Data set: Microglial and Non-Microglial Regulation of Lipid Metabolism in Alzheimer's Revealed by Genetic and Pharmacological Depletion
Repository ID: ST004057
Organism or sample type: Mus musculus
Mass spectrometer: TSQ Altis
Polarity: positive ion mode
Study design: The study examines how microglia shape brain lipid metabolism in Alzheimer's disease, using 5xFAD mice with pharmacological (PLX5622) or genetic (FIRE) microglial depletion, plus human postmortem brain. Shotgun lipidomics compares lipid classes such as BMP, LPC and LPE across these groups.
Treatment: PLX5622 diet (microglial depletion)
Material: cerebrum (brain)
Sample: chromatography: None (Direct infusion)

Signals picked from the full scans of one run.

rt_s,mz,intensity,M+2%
4,596.4,2.6e5,-
4,499.7,3.5e5,-
4,606.8,3.0e5,-
5,520.3,3.8e5,-
6,574.5,4.4e5,-
6,541.1,2.7e5,-
6,516.0,2.5e5,-
6,623.1,1.2e5,-
6,679.1,1.1e5,-
6,664.5,1.0e5,-
6,739.2,7.4e4,-
6,715.0,5.8e4,-
6,779.7,2.3e4,-
7,513.6,2.0e6,-
7,606.3,4.5e5,-
7,508.5,2.4e5,-
7,565.3,1.8e5,-
7,597.3,1.5e5,-
7,578.8,4.3e5,-
7,567.1,3.8e5,-
7,512.6,7.1e4,-
8,495.3,5.2e5,-
9,622.6,8.1e4,-
10,609.6,9.5e4,-
10,718.9,7.8e4,-
10,723.7,6.2e4,-
10,494.9,2.1e5,-
10,672.9,4.0e4,-
11,755.0,5.9e4,-
11,749.9,3.6e4,-
12,744.9,7.2e4,-
14,531.8,8.9e4,-
14,794.1,4.3e4,-
15,779.7,2.8e4,-
